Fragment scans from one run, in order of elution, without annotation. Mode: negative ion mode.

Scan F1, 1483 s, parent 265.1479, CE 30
121.0292 100
265.1498 34
109.7971 9
69.6056 9
104.7503 9
66.1926 8
97.8214 8

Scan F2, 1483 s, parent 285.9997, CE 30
59.0138 100
122.0331 20
93.0678 12
130.0004 10

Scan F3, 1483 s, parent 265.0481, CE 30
121.0293 100
94.3453 9
117.5855 9
161.5774 9
61.2487 9
106.7564 9
65.4217 9

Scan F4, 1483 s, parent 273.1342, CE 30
273.1361 100
59.0138 93
55.0645 82
257.9507 65

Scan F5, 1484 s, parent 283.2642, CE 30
283.2642 100
118.9694 1
119.9468 1

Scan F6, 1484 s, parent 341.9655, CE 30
112.9856 100
73.1424 19
298.1602 16
183.1865 16
61.4471 15
153.3998 15

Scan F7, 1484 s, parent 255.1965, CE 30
255.2328 100
255.2040 3

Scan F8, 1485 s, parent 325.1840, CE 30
325.1844 100
94.9145 28
237.4849 25
55.3601 25
196.7778 24

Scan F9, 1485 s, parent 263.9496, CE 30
117.9791 100
52.3638 100
231.6525 92
256.5333 77
58.4956 74
154.0190 72
101.3596 69

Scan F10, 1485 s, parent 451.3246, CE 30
121.0294 100
61.9886 15
146.9647 11
119.9467 10
53.0310 7

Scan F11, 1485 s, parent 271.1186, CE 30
271.1166 100
150.7199 83
239.6542 81
69.3917 69
94.3974 69
147.3017 66

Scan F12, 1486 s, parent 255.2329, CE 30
255.2330 100
255.2049 3
255.3036 1
255.1620 1

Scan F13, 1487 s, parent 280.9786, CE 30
116.9721 100
98.9323 21
58.0550 21

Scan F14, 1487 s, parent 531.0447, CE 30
203.0330 100
141.0176 47
121.0296 36
76.1206 24
103.2878 23

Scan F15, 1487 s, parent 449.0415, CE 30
203.0323 100
121.0294 62
141.0167 31
274.1380 12

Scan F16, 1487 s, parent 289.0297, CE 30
59.0138 100
228.9755 12
60.0172 12
204.9749 7
61.9883 6
186.9640 4

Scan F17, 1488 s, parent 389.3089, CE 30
59.0139 100
143.9914 6
61.9883 3
100.9334 1

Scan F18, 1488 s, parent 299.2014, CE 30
299.2025 100
59.0139 70
217.0045 67
118.0753 20
232.8665 19

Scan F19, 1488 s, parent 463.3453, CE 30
283.2644 100
59.0140 25
217.0025 16
160.9035 11

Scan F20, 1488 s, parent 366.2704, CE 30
121.0295 100
119.9470 94
284.2688 63
203.0332 38
59.0139 17
143.9913 15
366.2716 15
128.0818 14
61.9886 14
134.0184 14
68.0688 13

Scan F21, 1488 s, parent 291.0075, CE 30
61.9882 100
127.0013 14
59.0139 10
141.0172 10

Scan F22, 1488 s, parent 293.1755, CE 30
193.1598 100
293.1787 59
249.1865 44
208.0742 22
61.9883 19

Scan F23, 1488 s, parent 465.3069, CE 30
59.0139 100
405.2878 43
283.2637 22
299.2534 19
60.9420 19

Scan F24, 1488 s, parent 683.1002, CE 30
385.4491 100
81.9076 94
102.2931 82
121.2123 81
239.5454 76

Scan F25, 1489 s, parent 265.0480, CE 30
121.0295 100
76.9226 10
179.1726 9
117.1265 9

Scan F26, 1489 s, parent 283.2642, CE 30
283.2642 100
283.3467 1
283.1832 1

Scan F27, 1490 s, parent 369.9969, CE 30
59.0138 100
61.9883 69
141.0170 46
287.9941 37
206.0089 28

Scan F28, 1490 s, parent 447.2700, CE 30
283.2648 100
365.2674 79
119.9471 56
118.9694 50
141.0172 49
59.0139 36
412.6744 33
66.9793 28
114.9551 24

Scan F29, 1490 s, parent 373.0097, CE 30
61.9882 100
127.0010 45
59.0139 36
141.0166 32
336.9149 19

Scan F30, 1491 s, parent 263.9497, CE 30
65.0362 100
185.9402 89
161.9194 87
96.0004 83

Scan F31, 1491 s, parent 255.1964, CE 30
255.2328 100
255.2032 3
255.3018 1
255.2890 1

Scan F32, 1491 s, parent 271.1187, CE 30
58.5138 100
190.5479 98
64.7871 91

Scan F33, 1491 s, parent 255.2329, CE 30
255.2329 100
255.2040 3
255.3037 1
255.1619 1
255.2873 1

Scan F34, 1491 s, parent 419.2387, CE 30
337.2379 100
59.0139 99
255.2345 71
169.9645 67
146.8146 61
264.0526 56
248.2599 54

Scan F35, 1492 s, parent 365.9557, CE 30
283.2639 100
119.9469 32
284.2685 31
59.0140 15
143.9923 8
302.2657 7
83.0233 6
247.2917 5

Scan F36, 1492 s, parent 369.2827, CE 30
59.0139 100
369.2813 96
61.9884 73
146.9659 49
227.9756 30
228.1093 28
163.8558 27
141.0178 25
248.7451 25

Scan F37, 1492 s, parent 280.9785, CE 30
116.9725 100
77.9053 22
89.0462 17

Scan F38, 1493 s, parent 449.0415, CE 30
203.0326 100
121.0289 64
141.0170 31
131.1522 12
167.1364 12
91.0454 11

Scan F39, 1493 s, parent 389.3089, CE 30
59.0139 100
143.9914 7
61.9883 3

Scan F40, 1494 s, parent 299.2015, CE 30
299.1999 100
59.0141 50
217.0040 48
107.9585 23

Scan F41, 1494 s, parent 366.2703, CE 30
121.0294 100
284.2674 85
119.9466 65
203.0331 62
143.9917 20
317.1147 19
141.0167 18
251.2935 16
61.9883 15
125.1474 14
102.8548 14
318.7447 13
66.0654 12

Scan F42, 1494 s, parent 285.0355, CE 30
121.0294 100
203.0320 25
59.0139 19
141.0166 7

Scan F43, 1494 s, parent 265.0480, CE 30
121.0293 100
126.8813 16
260.0109 16
217.1755 16

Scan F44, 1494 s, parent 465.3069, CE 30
59.0138 100
405.2863 36
61.9884 19
331.0438 13

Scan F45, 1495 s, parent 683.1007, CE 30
75.8808 100
100.5451 88
154.0395 87
113.6800 86
109.8764 83
109.4951 76

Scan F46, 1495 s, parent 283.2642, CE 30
283.2643 100
118.9694 1

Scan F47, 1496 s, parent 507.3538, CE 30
59.0139 100
178.9879 20
432.3687 18
116.9726 18

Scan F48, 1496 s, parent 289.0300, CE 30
59.0138 100
228.9756 18
60.0171 15
204.9752 9
61.9884 5
229.9831 5

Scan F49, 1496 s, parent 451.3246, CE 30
121.0294 100
146.9659 16
61.9883 16
206.0069 13
143.9912 10
141.0168 8
119.9468 5
59.0138 5
288.0307 2
203.0333 2
122.0330 1
99.0086 1
369.2848 1

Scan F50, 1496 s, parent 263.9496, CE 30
234.7276 100
78.9895 98
61.9884 92
124.9560 90
108.1848 89
120.6695 85

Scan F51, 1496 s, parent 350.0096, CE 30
121.0292 100
59.0139 58
61.9882 27
150.8094 19

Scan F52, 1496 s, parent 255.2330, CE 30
255.2329 100
255.2041 3
255.3037 1
255.1618 1
255.2870 1

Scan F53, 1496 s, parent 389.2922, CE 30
59.0138 100
143.9915 7
61.9884 3
100.9339 1

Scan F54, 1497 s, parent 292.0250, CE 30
61.9883 100
248.2029 69
59.0139 65
277.0960 28
133.0458 26
150.9966 22
124.1639 22

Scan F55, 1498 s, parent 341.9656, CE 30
112.9858 100
61.9883 36
119.9473 30
50.9467 27
107.1432 26
304.8489 22
72.0609 21

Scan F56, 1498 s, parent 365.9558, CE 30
283.2646 100
119.9472 27
284.2688 19
59.0138 9
61.9882 7
68.8928 4

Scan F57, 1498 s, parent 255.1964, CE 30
255.2329 100
255.2038 3

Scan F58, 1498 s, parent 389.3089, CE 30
59.0139 100
143.9913 7
61.9883 3
100.9339 1

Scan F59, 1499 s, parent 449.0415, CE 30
203.0321 100
121.0296 60
141.0173 40
79.6713 15
68.3287 15
82.5771 14
79.5046 12

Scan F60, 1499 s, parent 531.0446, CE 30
203.0326 100
121.0294 48
141.0168 40
519.2583 25

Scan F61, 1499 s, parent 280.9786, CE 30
116.9723 100
110.6240 23
74.3501 19
229.3770 19
116.7451 19
67.8430 18
54.7982 16
231.5081 16

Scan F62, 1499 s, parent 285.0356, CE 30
121.0293 100
203.0325 25
59.0137 19
141.0168 9

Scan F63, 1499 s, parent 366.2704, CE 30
121.0292 100
119.9469 64
284.2678 60
203.0329 51
218.9921 14
180.9198 14
95.8685 13
278.2486 12

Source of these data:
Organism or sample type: Caenorhabditis elegans
Instrument: Thermo Orbitrap ID-X Tribrid
Method: negative mode lipidomics, C18
Medium: NGM plates with OP50, 51 mM NaCl
Genotype: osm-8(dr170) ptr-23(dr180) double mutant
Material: whole worms (day 1 adults)
Time: day 1 adult
Sample: sample source: C.Elegans tissue
Dataset: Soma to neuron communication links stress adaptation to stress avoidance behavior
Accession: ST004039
